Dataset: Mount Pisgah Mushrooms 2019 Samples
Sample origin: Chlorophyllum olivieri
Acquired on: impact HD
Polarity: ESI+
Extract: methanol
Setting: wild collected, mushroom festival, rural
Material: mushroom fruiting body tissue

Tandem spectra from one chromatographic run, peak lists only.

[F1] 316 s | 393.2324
83.053[900],85.068[386],95.057[1442],97.071[438],98.955[5928]
109.072[542],136.903[534],154.987[10000],164.085[406],183.096[538]
256.177[1255],337.201[378],351.176[605],353.198[609]

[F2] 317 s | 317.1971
111.053[259],130.975[253],133.072[225],137.072[232],147.092[229]
179.124[812],191.155[232],202.086[314],285.186[249],317.197[10000]

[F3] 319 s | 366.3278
67.019[660],81.036[873],86.028[646],93.039[242],95.055[984]
107.056[409],109.073[817],119.058[289],123.089[418],137.106[234]
307.251[10000],308.253[1803],309.255[499],366.329[1724]

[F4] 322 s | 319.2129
81.038[224],95.054[199],107.057[188],111.053[206],123.055[515]
135.055[311],169.033[316],179.121[960],187.044[170],241.061[383]
259.069[286],260.073[263],265.170[199],319.212[10000]

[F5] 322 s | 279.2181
67.020[3000],79.021[2546],81.037[7217],91.024[1954],93.040[3726]
95.055[10000],107.057[3579],109.072[2971],119.059[1326],121.073[2474]
131.059[1906],133.074[1326],135.091[3525],149.108[2395]

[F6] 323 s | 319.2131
83.056[519],95.057[685],109.037[499],123.054[1261],133.074[478]
135.093[762],179.124[3865],219.039[436],265.163[1870],303.214[512]
317.198[561],319.212[10000]

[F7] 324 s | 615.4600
109.072[623],133.078[399],135.089[500],140.043[645],184.052[509]
317.195[742],319.213[10000],320.216[1992],333.196[430],475.197[426]
486.252[413],491.367[803],492.370[540],613.374[1141]

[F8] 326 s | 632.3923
81.037[561],109.071[1696],155.084[818],173.096[836],229.127[487]
319.212[620],337.232[508],352.145[540],353.187[472],473.191[511]
491.369[10000],492.372[3535],493.371[650],614.372[470]

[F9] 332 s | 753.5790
184.052[2581],388.274[10000],389.278[2482],390.281[377]

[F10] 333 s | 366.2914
67.020[534],81.039[771],86.029[10000],87.012[2283],87.032[576]
95.056[1790],104.041[2502],105.041[652],107.057[348],109.072[668]
123.091[419],147.093[410],175.127[368],263.221[447]

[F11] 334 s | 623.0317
289.930[800],331.944[1175],351.949[723],393.962[1616],413.968[1036]
415.965[1022],455.982[1780],475.987[1679],477.985[2810],522.383[1236]
540.004[7964],541.003[680],558.018[2258],623.032[10000]

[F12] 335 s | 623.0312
289.930[656],331.944[733],351.953[614],393.962[1524],413.970[872]
415.967[1075],455.983[1377],457.978[577],475.988[1720],477.984[3372]
540.004[9692],541.008[897],558.015[2638],623.032[10000]

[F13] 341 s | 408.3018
134.035[369],157.078[235],161.112[163],173.074[185],238.105[391]
239.112[194],252.140[430],268.155[405],280.158[238],294.173[436]
366.199[222],380.211[486],381.222[155],408.300[10000]

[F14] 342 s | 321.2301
81.038[718],95.053[655],109.035[1674],119.059[621],123.054[9888]
124.058[728],135.056[1362],136.059[815],179.122[10000],180.124[970]
187.128[558],265.166[4778],266.167[1193],321.230[3745]

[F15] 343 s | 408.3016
145.079[434],200.088[570],209.115[436],226.105[1660],235.132[442]
238.106[505],249.147[829],250.155[486],251.162[555],252.142[599]
256.154[1322],268.155[1209],375.294[1224],408.301[10000]

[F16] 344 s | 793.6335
133.060[991],184.052[5791],319.184[1003],337.195[2323],337.266[696]
377.254[2089],393.222[2585],394.227[809],437.188[10000],438.192[3867]
439.229[873],461.201[1332],585.418[1198],791.446[4231]

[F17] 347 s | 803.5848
120.940[1130],146.958[505],184.052[921],205.999[934],207.979[10000]
449.298[1274],547.465[526],599.504[2483],600.510[861],621.485[1816]
622.486[586],719.465[720],745.478[450],749.510[438]

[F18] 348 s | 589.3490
81.036[845],83.053[514],95.056[1115],109.072[4153],123.090[556]
154.987[1131],155.083[1907],173.094[710],229.126[1298],263.224[1025]
337.260[587],491.369[10000],492.373[3889],493.378[697]

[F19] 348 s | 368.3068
81.036[341],86.029[10000],87.012[2964],87.031[558],95.054[469]
97.071[345],104.041[2930],105.046[504],121.072[1023],123.016[356]
135.090[546],151.123[329],247.229[380],309.263[310]

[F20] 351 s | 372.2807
81.037[734],95.055[1498],108.016[10000],109.020[965],109.073[1272]
110.032[7925],136.014[6494],164.048[1018],178.065[2252],192.081[2115]
206.099[1958],220.115[1162],234.131[797],372.281[1592]

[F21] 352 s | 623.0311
289.929[630],331.944[652],351.950[801],393.964[1861],413.970[1389]
415.964[1352],455.979[1774],475.990[1932],477.984[4210],478.987[635]
540.003[9002],541.007[994],558.014[3156],623.032[10000]

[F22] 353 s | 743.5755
95.055[448],110.031[2330],136.013[461],192.082[475],206.099[602]
220.115[492],234.132[505],245.211[773],263.222[1071],290.198[471]
372.281[10000],373.284[2776],599.503[3691],600.506[1700]

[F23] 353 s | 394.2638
69.036[2815],157.077[3958],159.094[2085],169.079[2659],197.112[2781]
199.130[1527],211.129[6021],213.145[1930],225.146[2191],251.163[5410]
253.179[2747],293.216[1610],377.312[2408],394.263[10000]

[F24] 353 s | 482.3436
90.025[431],95.053[342],97.993[409],124.048[498],142.060[1230]
149.108[413],184.076[1676],202.089[10000],203.091[1583],220.100[776]
237.097[494],461.195[758],462.202[386],479.223[405]

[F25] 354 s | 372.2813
95.055[1368],108.015[10000],109.019[1098],109.073[953],110.031[5952]
111.035[865],136.013[4978],164.049[1029],178.065[1785],192.083[1799]
206.100[915],234.131[1018],248.149[1399],249.148[1151]

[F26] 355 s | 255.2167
69.036[1220],81.038[1517],83.053[2546],91.023[1289],93.038[2319]
107.057[2136],109.071[1309],121.074[1700],135.091[2333],172.078[1758]
173.084[1517],185.088[1650],197.088[10000],198.089[1561]

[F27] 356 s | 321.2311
95.055[938],107.057[889],109.037[1234],121.074[883],123.054[10000]
124.057[839],135.055[1292],137.071[952],149.072[641],179.122[2450]
265.165[9810],266.169[1159],303.218[1665],321.230[6465]

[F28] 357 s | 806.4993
120.939[913],146.957[518],184.053[612],205.998[345],207.980[10000]
481.291[1384],599.502[1577],600.505[818],621.487[1378],622.488[562]
625.520[371],719.467[528],749.511[397],806.501[2084]

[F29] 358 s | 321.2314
95.056[838],107.058[452],109.036[760],119.058[610],121.073[482]
123.053[2484],135.055[1001],149.073[506],179.122[10000],180.125[1466]
193.139[469],265.165[831],303.217[481],321.231[3435]

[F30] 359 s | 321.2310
107.056[264],109.036[1251],109.072[264],123.053[2947],124.058[314]
135.053[515],179.122[10000],180.126[970],193.139[418],265.165[1659]
266.168[416],303.218[595],319.182[363],321.230[2805]
